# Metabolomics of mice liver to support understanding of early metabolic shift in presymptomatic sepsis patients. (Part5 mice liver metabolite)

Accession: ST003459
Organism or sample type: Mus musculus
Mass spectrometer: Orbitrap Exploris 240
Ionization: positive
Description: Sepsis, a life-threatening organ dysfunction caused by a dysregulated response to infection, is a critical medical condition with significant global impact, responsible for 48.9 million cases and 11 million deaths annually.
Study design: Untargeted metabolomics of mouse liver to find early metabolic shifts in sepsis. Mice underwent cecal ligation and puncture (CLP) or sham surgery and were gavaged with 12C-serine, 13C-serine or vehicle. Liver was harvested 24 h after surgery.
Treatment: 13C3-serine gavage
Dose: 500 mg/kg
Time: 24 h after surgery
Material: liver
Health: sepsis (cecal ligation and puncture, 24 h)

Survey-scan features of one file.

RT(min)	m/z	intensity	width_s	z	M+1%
6.61	849.435	1.8e5	4	-	-
6.61	731.368	1.5e5	5	-	-
6.61	649.688	1.5e5	3	-	-
6.61	430.276	1.3e5	3	-	-
6.61	749.761	1.2e5	3	-	-
6.62	373.281	8.1e5	3	-	-
6.62	497.794	8.0e5	3	2	53
6.62	518.801	5.6e5	3	-	-
6.62	413.755	4.2e5	3	-	-
6.62	709.386	3.7e5	3	-	-
6.62	581.335	3.6e5	3	3	106
6.62	225.160	2.6e5	3	-	-
6.62	503.261	2.1e5	5	-	-
6.62	517.314	2.0e5	4	-	-
6.63	255.132	1.2e6	3	-	-
6.63	449.241	1.0e6	3	-	-
6.63	580.070	9.0e5	3	-	-
6.63	449.040	8.4e5	3	-	-
6.63	449.441	6.5e5	3	-	-
6.63	623.591	5.8e5	3	2	105
6.63	772.757	5.3e5	3	3	94
6.63	579.819	4.7e5	3	2	111
6.63	566.544	3.8e5	3	2	76
6.63	449.642	3.5e5	3	-	-
6.63	586.005	2.9e5	3	3	104
6.63	213.160	2.8e5	6	-	-
6.63	755.387	2.5e5	5	-	-
6.63	770.896	2.1e5	3	-	-
6.63	187.096	2.0e5	3	-	-
6.63	567.296	1.8e5	5	-	-
6.63	171.101	1.6e5	13	-	-
6.63	201.123	1.4e5	5	-	-
6.64	831.414	1.3e6	3	-	-
6.64	831.617	1.1e6	3	-	-
6.64	377.146	1.1e6	3	-	-
6.64	623.842	8.8e5	4	2	48
6.64	831.216	8.4e5	3	1	42
6.64	527.355	7.9e5	3	1	33
6.64	831.821	7.7e5	3	-	-
6.64	832.017	6.0e5	3	-	-
6.64	327.137	4.6e5	3	-	-
6.64	831.017	3.8e5	3	-	-
6.64	704.069	3.1e5	3	-	-
6.64	857.029	2.6e5	3	-	-
6.64	664.864	2.2e5	3	-	-
6.64	771.907	2.1e5	5	-	-
6.64	612.983	1.9e5	3	-	-
6.65	559.802	1.2e6	3	2	74
6.65	336.138	8.8e5	3	-	-
6.65	399.128	6.4e5	3	-	-
6.65	596.329	4.9e5	3	-	-
6.65	867.535	4.0e5	3	-	-
6.65	607.847	3.2e5	3	-	-
6.65	675.388	2.9e5	3	-	-
6.65	658.004	2.5e5	4	-	-
6.65	350.206	2.4e5	5	-	-
6.66	853.476	1.3e6	3	2	99
6.66	338.205	1.1e6	3	1	22
6.66	203.139	1.0e6	3	-	-
6.66	604.985	9.7e5	3	3	122
6.66	318.202	6.6e5	3	-	-
6.66	545.772	6.3e5	3	-	-
6.66	294.145	6.3e5	3	-	-
6.66	585.367	5.8e5	3	-	-
6.66	676.362	5.6e5	3	3	100
6.66	373.245	4.5e5	4	-	-
6.66	709.075	4.0e5	3	-	-
6.66	899.465	3.8e5	3	2	95
6.66	710.384	3.8e5	5	-	-
6.66	611.358	2.9e5	3	2	66
6.66	450.488	2.5e5	3	-	-
6.66	766.408	2.1e5	3	-	-
6.66	554.329	1.7e5	3	-	-
6.67	477.618	1.0e6	3	3	70
6.67	577.280	6.0e5	3	2	57
6.67	308.160	5.8e5	3	-	-
6.67	474.245	5.6e5	3	-	-
6.67	647.386	4.8e5	3	-	-
6.67	534.311	3.9e5	3	-	-
6.67	392.218	3.8e5	3	-	-
6.67	670.356	3.4e5	3	-	-
6.67	602.371	2.8e5	3	-	-
6.67	772.407	2.4e5	4	-	-
6.67	346.197	2.3e5	6	-	-
6.67	199.126	1.8e5	17	-	-
6.67	143.107	1.7e5	27	-	-
6.67	662.350	1.6e5	3	-	-
6.67	514.938	1.6e5	4	-	-
6.67	553.828	1.4e5	3	-	-
6.68	741.383	1.1e6	3	3	125
6.68	565.304	9.1e5	3	-	-
6.68	550.284	8.7e5	3	-	-
6.68	452.044	8.0e5	2	-	-
6.68	639.401	7.1e5	3	2	71
6.68	451.843	6.4e5	2	-	-
6.68	452.244	5.5e5	3	-	-
6.68	463.751	5.3e5	3	2	58
6.68	602.832	4.9e5	3	2	91
6.68	702.713	3.7e5	4	-	-
6.68	495.774	3.5e5	3	-	-
6.68	784.403	3.1e5	3	1	67
6.68	199.180	2.9e5	14	-	-
6.68	609.562	2.7e5	3	-	-
6.68	803.426	2.4e5	5	-	-
6.68	445.757	2.4e5	4	-	-
6.68	708.377	1.3e5	6	-	-
6.70	221.111	1.3e6	3	-	-
6.70	811.745	9.4e5	3	3	160
6.70	224.084	9.1e5	3	-	-
6.70	621.321	8.8e5	3	-	-
6.70	289.116	8.7e5	3	-	-
6.70	704.407	8.0e5	3	-	-
6.70	375.130	7.5e5	3	-	-
6.70	701.877	6.8e5	3	2	113
6.70	845.427	6.7e5	3	3	170
6.70	468.254	5.6e5	3	3	74
6.70	582.559	5.2e5	3	-	-
6.70	582.809	5.0e5	3	-	-
6.70	469.941	4.6e5	3	-	-
6.70	776.410	4.3e5	3	-	-
6.70	311.164	3.9e5	3	-	-
6.70	185.128	3.1e5	3	-	-
6.70	592.314	2.5e5	3	-	-
6.70	761.420	2.5e5	3	-	-
6.70	601.356	2.5e5	3	2	108
6.70	366.203	2.0e5	3	-	-
6.70	735.403	1.2e5	5	-	-
6.71	381.213	1.3e6	3	2	38
6.71	481.295	1.3e6	3	2	50
6.71	354.200	1.3e6	3	-	-
6.71	554.811	1.3e6	4	2	62
6.71	670.851	1.1e6	3	2	67
6.71	643.356	7.2e5	3	2	80
6.71	605.336	5.6e5	3	2	73
6.71	382.177	4.1e5	3	-	-
6.71	703.429	3.9e5	3	-	-
6.71	581.327	3.6e5	2	2	75
6.71	634.573	3.5e5	3	-	-
6.71	681.841	3.0e5	2	-	-
6.71	674.387	2.9e5	3	-	-
6.71	201.123	2.6e5	3	-	-
6.71	375.203	2.3e5	4	-	-
6.71	739.931	2.2e5	4	-	-
6.71	627.343	1.9e5	5	-	-
6.71	655.347	1.7e5	3	-	-
6.71	634.321	1.7e5	3	-	-
6.71	701.376	1.7e5	3	-	-
6.71	123.080	1.1e5	13	-	-
6.72	275.160	1.4e6	3	-	-
6.72	559.344	6.4e5	3	-	-
6.72	295.114	6.3e5	3	-	-
6.72	435.248	5.0e5	3	-	-
6.72	536.797	4.2e5	3	2	79
6.72	73.065	2.3e5	7	-	-
6.72	746.399	1.8e5	4	-	-
6.72	185.117	1.6e5	16	-	-
6.72	626.837	1.4e5	3	-	-
6.73	269.147	7.8e5	3	-	-
6.73	237.123	6.4e5	3	-	-
6.73	275.113	6.3e5	6	-	-
6.73	186.149	4.0e5	3	-	-
6.73	490.793	2.8e5	5	-	-
6.73	723.604	2.4e5	3	-	-
6.73	724.005	2.0e5	3	-	-
6.73	679.399	1.7e5	3	-	-
6.73	393.756	1.7e5	3	-	-
6.73	730.909	1.3e5	3	-	-
6.74	703.611	7.3e5	3	2	62
6.74	407.265	5.3e5	3	-	-
6.74	728.870	5.1e5	3	2	52
6.74	703.357	5.0e5	3	2	132
6.74	357.214	4.6e5	3	-	-
6.74	937.477	4.6e5	3	3	156
6.74	728.621	3.7e5	3	2	110
6.74	971.493	3.6e5	3	3	95
6.74	713.423	3.5e5	3	1	38
6.74	422.916	3.1e5	3	-	-
6.74	633.368	2.8e5	5	2	88
6.74	697.125	2.7e5	3	-	-
6.74	551.319	2.2e5	4	-	-
6.74	694.360	2.0e5	3	-	-
6.74	699.383	1.7e5	3	-	-
6.74	778.408	1.3e5	3	3	102
6.75	261.144	1.1e6	5	-	-
6.75	566.810	9.4e5	3	2	65
6.75	309.181	7.6e5	3	-	-
6.75	480.587	6.9e5	3	3	73
6.75	561.819	5.0e5	3	-	-
6.75	593.667	5.0e5	3	3	100
6.75	755.896	4.9e5	4	2	93
6.75	764.919	4.7e5	3	2	58
6.75	403.236	4.6e5	3	3	56
6.75	340.260	4.5e5	3	-	-
6.75	206.154	4.3e5	3	-	-
6.75	243.170	4.2e5	3	-	-
6.75	529.280	4.0e5	5	2	59
6.75	123.117	3.0e5	3	-	-
6.75	408.249	2.2e5	5	-	-
6.75	415.255	1.4e5	5	-	-
6.76	604.352	1.3e6	3	2	80
6.76	180.102	1.3e6	3	-	-
6.76	393.731	9.6e5	2	2	35
6.76	710.439	9.3e5	3	2	71
6.76	132.102	8.2e5	3	-	-
6.76	245.150	4.9e5	3	-	-
6.76	473.961	4.8e5	3	3	83
6.76	588.995	4.5e5	3	3	123
6.76	490.289	3.9e5	3	1	28
6.76	764.669	3.6e5	3	2	97
6.76	577.333	3.2e5	3	1	55
6.76	460.275	2.9e5	2	-	-
6.76	491.256	2.5e5	3	-	-
6.76	727.386	2.1e5	3	-	-
6.76	626.354	1.7e5	4	-	-
6.76	736.390	1.4e5	4	3	174
6.76	615.347	1.4e5	4	-	-
6.77	301.152	1.3e6	3	-	-
6.77	362.208	9.0e5	4	1	16
6.77	519.720	8.2e5	3	2	52
6.77	634.682	7.0e5	3	3	97
6.77	303.131	6.7e5	3	-	-
6.77	660.885	6.5e5	3	-	-
6.77	661.135	6.2e5	3	-	-
6.77	626.388	4.3e5	3	-	-
6.77	799.760	4.3e5	3	3	116
6.77	435.272	3.6e5	4	-	-
6.77	580.825	3.6e5	3	-	-
6.77	233.102	3.4e5	4	-	-
6.77	529.348	3.2e5	2	-	-
6.77	315.105	3.0e5	5	-	-
6.77	310.150	3.0e5	5	-	-
6.77	666.391	2.5e5	2	-	-
6.77	783.098	2.4e5	3	-	-
6.77	707.114	2.4e5	3	-	-
6.77	554.307	2.2e5	3	-	-
6.77	293.123	1.9e5	3	-	-
6.77	504.319	1.6e5	3	-	-
6.78	530.330	8.5e5	3	-	-
6.78	472.782	6.1e5	3	2	56
6.78	613.332	5.2e5	3	-	-
6.78	571.796	4.5e5	3	-	-
6.78	782.954	3.0e5	3	-	-
6.78	491.956	2.6e5	3	-	-
6.78	662.884	1.5e5	3	-	-
6.78	661.636	1.4e5	4	-	-
6.79	796.990	8.5e5	3	2	84
6.79	572.815	5.9e5	3	2	66
6.79	193.143	3.7e5	6	-	-
6.79	623.837	2.5e5	3	-	-
6.79	531.663	2.3e5	3	3	91
6.79	694.913	2.0e5	3	-	-
6.81	306.145	1.2e6	3	-	-
6.81	677.858	8.6e5	3	2	71
6.81	423.258	5.3e5	3	-	-
6.81	521.970	4.6e5	3	3	64
6.81	328.127	4.3e5	3	-	-
6.81	299.139	2.7e5	3	-	-
6.81	688.849	2.5e5	3	-	-
6.81	617.674	2.1e5	3	-	-
6.81	744.408	1.9e5	3	-	-
6.81	117.091	1.7e5	7	-	-
6.81	215.126	1.7e5	9	-	-
6.81	213.160	1.3e5	3	-	-
6.82	352.221	9.4e5	3	-	-
6.82	847.468	7.8e5	3	2	86
6.82	681.705	7.2e5	3	3	128
6.82	643.660	6.1e5	3	3	133
6.82	565.314	5.5e5	3	3	99
6.82	295.129	4.3e5	3	-	-
6.82	835.286	3.2e5	5	3	87
6.82	472.764	2.7e5	3	-	-
6.82	835.453	2.1e5	3	-	-
6.82	500.308	1.6e5	3	-	-
6.82	628.349	1.3e5	3	-	-
6.82	709.352	1.2e5	4	-	-
6.83	608.386	9.3e5	3	-	-
6.83	839.474	7.4e5	3	2	93
6.83	372.189	2.6e5	5	-	-
6.83	556.805	2.2e5	4	2	65
6.83	836.444	1.8e5	5	-	-
6.83	792.090	1.8e5	3	-	-
6.83	803.445	1.8e5	7	-	-
6.84	495.821	1.1e6	3	2	58
6.84	854.476	1.0e6	3	2	85
6.84	696.595	8.2e5	3	-	-
6.84	696.796	7.4e5	3	-	-
6.84	188.128	7.2e5	3	-	-
6.84	696.997	6.1e5	3	-	-
6.84	714.901	5.8e5	3	2	63
6.84	673.790	5.0e5	3	-	-
6.84	673.589	5.0e5	3	-	-
6.84	870.494	4.4e5	3	-	-
6.84	498.832	4.1e5	3	2	63
6.84	338.205	4.0e5	3	-	-
6.84	696.396	3.9e5	3	1	62
6.84	399.696	3.7e5	3	2	45
6.84	557.334	3.6e5	3	-	-
6.84	697.197	3.5e5	3	-	-
6.84	718.883	3.2e5	3	-	-
6.84	652.732	3.1e5	3	-	-
6.84	652.011	3.1e5	3	3	154
6.84	433.248	3.0e5	3	-	-
6.84	580.999	2.9e5	3	-	-
6.84	152.107	2.7e5	3	-	-
6.84	202.144	2.6e5	3	-	-
6.84	673.992	2.4e5	3	-	-
6.84	125.096	2.3e5	7	-	-
6.84	653.969	2.0e5	3	-	-
6.84	841.988	2.0e5	3	-	-
6.84	107.085	1.9e5	12	-	-
6.84	654.368	1.9e5	6	-	-
6.84	135.080	1.9e5	3	-	-
6.84	594.319	1.8e5	3	-	-
6.84	803.588	1.8e5	3	-	-
6.84	594.358	1.5e5	4	-	-
6.84	142.123	1.5e5	3	-	-
6.85	290.150	1.0e6	3	-	-
6.85	569.986	9.2e5	3	3	85
6.85	631.817	9.2e5	3	2	74
6.85	387.260	7.4e5	3	-	-
6.85	714.388	5.6e5	3	3	100
6.85	302.208	4.1e5	3	-	-
6.85	153.091	2.6e5	5	-	-
6.85	211.133	1.6e5	17	-	-
6.85	787.077	1.5e5	4	-	-
6.85	803.732	1.5e5	3	-	-
6.85	803.301	1.4e5	6	-	-
6.86	515.737	6.3e5	3	-	-
6.86	668.364	3.3e5	3	-	-
6.86	722.930	2.8e5	3	-	-
6.86	793.960	2.6e5	3	-	-
6.86	807.179	2.3e5	3	-	-
6.86	645.857	1.4e5	3	-	-
6.87	226.141	8.7e5	4	-	-
6.87	155.107	8.4e5	4	-	-
6.87	623.317	8.2e5	3	2	72
6.87	472.313	7.9e5	3	-	-
6.87	683.380	6.6e5	3	-	-
6.87	488.813	6.5e5	2	-	-
6.87	571.356	6.4e5	3	-	-
6.87	350.207	5.5e5	5	-	-
6.87	652.412	5.5e5	3	1	38
6.87	505.949	5.4e5	3	3	101
6.87	173.117	4.5e5	4	-	-
6.87	521.239	4.4e5	3	2	49
6.87	342.143	3.2e5	3	-	-
6.87	758.922	3.2e5	4	1	42
6.87	883.458	2.7e5	3	-	-
6.87	407.229	1.6e5	4	-	-
6.88	575.354	6.3e5	3	-	-
6.88	781.095	4.1e5	3	-	-
6.88	607.819	3.9e5	3	-	-
6.88	109.101	3.7e5	7	-	-
6.88	607.568	3.2e5	3	-	-
6.88	413.276	3.1e5	3	-	-
6.88	435.215	2.5e5	3	-	-
6.88	806.927	2.0e5	5	2	94
6.88	781.546	1.9e5	3	-	-
6.88	781.655	1.9e5	5	-	-
6.88	372.259	1.6e5	3	-	-
6.88	768.449	1.4e5	4	-	-
6.88	166.086	1.3e5	4	-	-
6.89	443.287	1.0e6	3	-	-
6.89	594.806	1.0e6	3	2	85
6.89	718.721	7.1e5	3	3	116
6.89	373.245	5.9e5	4	-	-
6.89	245.150	5.0e5	3	-	-
6.89	761.088	4.4e5	3	3	89
6.89	571.319	4.2e5	3	2	44
6.89	756.894	4.1e5	3	-	-
6.89	873.988	3.8e5	3	-	-
6.89	781.207	3.5e5	3	-	-
6.89	781.320	3.5e5	3	-	-
6.89	757.647	3.3e5	4	-	-
6.89	571.570	2.9e5	3	-	-
6.89	395.227	2.2e5	3	-	-
6.89	686.714	2.1e5	5	-	-
6.89	805.058	1.8e5	4	-	-
6.91	200.128	1.3e6	3	-	-
6.91	696.870	7.9e5	3	2	69
6.91	316.223	6.6e5	5	-	-
6.91	708.715	6.0e5	3	3	137
6.91	613.361	4.6e5	3	-	-
6.91	140.107	3.5e5	3	-	-
6.91	679.181	3.3e5	3	-	-
6.91	95.085	3.0e5	7	-	-
6.91	678.980	2.4e5	3	-	-
6.91	759.421	2.3e5	9	-	-
6.91	878.731	2.2e5	3	-	-
6.91	548.811	2.2e5	3	-	-
6.91	741.907	2.1e5	3	-	-
6.91	763.444	1.9e5	3	-	-
6.91	403.255	1.6e5	5	-	-
6.92	331.163	5.0e5	3	-	-
6.92	696.437	4.7e5	3	-	-
6.92	128.107	1.7e5	4	-	-
6.93	146.118	1.2e6	3	-	-
6.93	784.753	9.3e5	3	3	123
6.93	362.211	6.8e5	3	-	-
6.93	638.369	3.0e5	3	-	-
